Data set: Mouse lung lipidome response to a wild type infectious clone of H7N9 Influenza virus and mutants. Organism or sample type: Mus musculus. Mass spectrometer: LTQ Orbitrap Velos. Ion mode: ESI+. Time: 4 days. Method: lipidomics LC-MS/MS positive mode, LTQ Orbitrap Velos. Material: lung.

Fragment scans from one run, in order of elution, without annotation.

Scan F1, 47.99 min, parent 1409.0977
# m/z	I(rel)
685.6857	27
703.6205	678
706.6016	747
717.6810	36
720.5823	64
889.6316	1000

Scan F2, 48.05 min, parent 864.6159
# m/z	I(rel)
468.1103	20
540.5851	102
565.3036	21
587.6171	25
651.8826	54
679.6702	282
681.5125	68
728.6549	37
734.8954	56
767.7830	34
775.7183	32
805.6570	75
806.7115	1000
846.6467	132
847.7510	29

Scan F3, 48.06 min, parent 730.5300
# m/z	I(rel)
183.9886	1000
185.0488	20
546.5298	85
547.4684	69
669.5725	70
670.5525	676
671.5055	537

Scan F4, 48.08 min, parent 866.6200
# m/z	I(rel)
184.0886	288
374.2720	71
481.2749	87
563.0677	90
593.6702	139
681.7020	1000
683.5653	94
685.7748	72
692.7734	72
694.5940	67
725.7949	67
728.6169	80
806.8154	230
807.5935	741
808.7388	328
821.8545	123
848.7244	721
857.4771	84

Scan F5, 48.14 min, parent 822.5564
# m/z	I(rel)
184.0415	976
198.0188	66
300.0427	97
450.3171	110
478.3734	142
496.4399	43
506.2486	79
534.3600	45
566.3706	38
637.7288	45
638.6132	47
639.6214	41
651.6745	33
761.7239	35
762.5980	235
763.5892	147
804.6110	1000
805.8159	39

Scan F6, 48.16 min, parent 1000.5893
# m/z	I(rel)
416.1878	181
551.5618	266
655.4259	267
728.6189	238
744.4641	312
776.6925	185
806.6517	185
815.5334	184
834.7810	202
867.9218	218
873.0526	294
912.8544	415
941.6669	878
955.6766	218
956.6747	202
980.9886	261
982.7610	1000
984.0179	565

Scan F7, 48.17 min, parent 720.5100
# m/z	I(rel)
183.9963	1000
184.9597	64
198.0069	207
468.3308	23
496.3407	28
537.5498	41
660.5636	65
661.5776	155
702.5601	93

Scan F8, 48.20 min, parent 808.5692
# m/z	I(rel)
184.0103	1000
184.9806	352
186.0350	230
186.9944	44
728.6646	81
792.6687	24

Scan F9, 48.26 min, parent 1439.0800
# m/z	I(rel)
706.5999	908
707.5974	815
720.6305	120
721.6141	147
732.5923	966
733.6042	1000
734.5919	22
746.6074	124
747.6149	116
889.6906	55
890.7106	56
915.7133	53
916.7629	66
1380.0308	124

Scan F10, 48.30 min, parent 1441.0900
# m/z	I(rel)
706.6196	431
707.6267	837
708.6062	795
709.5863	304
720.6614	54
721.6372	134
722.6956	121
732.6443	350
733.6390	872
734.6340	1000
735.6062	446
746.6987	69
747.6600	123
748.6287	132
749.6843	65
891.6925	54
917.7418	70
1382.1206	114

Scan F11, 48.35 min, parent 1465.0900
# m/z	I(rel)
732.6128	1000
733.6061	895
746.6486	151
747.6625	132
915.6857	55
916.7069	55
1406.2177	50

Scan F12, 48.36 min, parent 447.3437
# m/z	I(rel)
99.0744	185
141.0881	759
148.9700	54
287.8595	34
289.0872	1000
307.1735	339
431.1562	47

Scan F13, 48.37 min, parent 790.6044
# m/z	I(rel)
184.0248	335
526.3983	40
604.6266	22
605.6211	944
606.7681	22
649.5784	1000
650.1935	25
731.7130	20
732.6183	518
772.1248	30
772.7488	98
773.5415	22

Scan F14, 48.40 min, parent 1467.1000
# m/z	I(rel)
732.6567	464
733.6541	1000
734.6698	923
735.7502	404
746.6709	57
747.6597	126
748.6910	138
749.7629	61
916.8344	61
917.6918	55
918.7413	40
1408.2073	66

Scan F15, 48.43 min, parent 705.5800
# m/z	I(rel)
184.1328	1000
185.1816	136
186.0871	59
467.6797	86
524.6375	26
687.7358	214

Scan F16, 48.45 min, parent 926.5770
# m/z	I(rel)
303.1610	264
304.0337	232
537.3163	318
551.5468	454
552.3890	234
584.6464	424
586.5850	405
591.3751	289
651.6782	237
720.9552	280
733.3572	328
766.9943	228
786.4177	258
798.6195	425
807.3579	216
868.7238	245
887.7295	207
908.7352	1000

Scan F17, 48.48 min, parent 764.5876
# m/z	I(rel)
184.0175	575
510.3535	33
524.4067	22
579.7026	28
580.6157	21
581.5275	36
623.5461	1000
704.5527	72
705.5955	131
706.5741	56
745.7764	25
746.5631	350

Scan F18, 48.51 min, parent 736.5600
# m/z	I(rel)
124.9993	63
127.0036	25
184.0724	1000
185.0760	366
186.0767	380
187.0802	88

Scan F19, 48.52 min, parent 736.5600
# m/z	I(rel)
183.9884	1000
184.9859	457
186.0023	507
187.0606	99
188.0625	24

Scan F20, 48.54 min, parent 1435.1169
# m/z	I(rel)
685.6746	24
703.6565	542
706.6221	47
717.7408	31
728.6931	26
729.7468	75
732.6409	738
746.6580	89
889.6740	58
915.7136	1000

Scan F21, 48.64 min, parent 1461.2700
# m/z	I(rel)
545.5361	53
546.4714	69
571.4434	67
572.5847	54
669.5837	58
670.7032	40
695.6113	91
696.5804	62
721.6886	59
728.5950	459
729.6035	1000
732.5868	723
746.6154	154
747.6478	66
754.5869	518
755.6244	515
915.6694	826
1402.1160	48

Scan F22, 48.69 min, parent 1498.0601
# m/z	I(rel)
732.6698	773
733.6150	382
734.5908	216
746.8417	152
747.7851	92
748.6652	425
749.5643	896
750.6515	547
763.9155	86
764.6167	191
765.7146	358
766.6730	1000
915.7454	85
990.2739	77
1131.7322	380
1132.6041	209
1439.2151	281
1480.3104	82

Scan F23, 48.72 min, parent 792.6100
# m/z	I(rel)
184.0280	256
605.6219	26
606.7366	25
607.6527	132
609.6200	23
623.5884	1000
624.5564	24
651.7009	155
733.6364	62
734.7227	138
754.8202	28
774.6086	150

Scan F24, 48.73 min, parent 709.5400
# m/z	I(rel)
124.9990	58
184.0721	1000
185.0759	361
186.0766	318
187.0797	36

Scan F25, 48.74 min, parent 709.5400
# m/z	I(rel)
184.0305	1000
185.0027	450
186.0737	409
187.0983	78
691.5763	26

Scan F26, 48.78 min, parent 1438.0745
# m/z	I(rel)
706.5693	913
707.3510	30
720.5984	124
732.5980	1000
733.5497	23
746.6206	169
889.5886	45
915.7555	68
1379.1693	54

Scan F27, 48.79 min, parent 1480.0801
# m/z	I(rel)
730.7135	23
732.6489	458
733.6145	21
746.6567	88
747.6742	46
748.6453	1000
749.4321	39
762.6404	83
915.8015	25
931.8638	29
1421.1427	109

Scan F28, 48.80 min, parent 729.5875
# m/z	I(rel)
184.0093	1000
545.4680	29
546.6107	113
588.6351	27
669.5765	151
670.5485	866
711.6156	159

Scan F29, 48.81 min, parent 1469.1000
# m/z	I(rel)
732.7003	154
733.6251	505
734.6218	770
735.6271	1000
736.6332	595
737.7177	158
747.6752	71
748.6626	99
749.7416	197
750.7517	72
751.6840	36
917.6261	26
918.7535	60
920.8669	46
1410.1002	123

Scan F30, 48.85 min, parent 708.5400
# m/z	I(rel)
124.9991	25
184.0723	1000
185.0759	246
186.0767	114
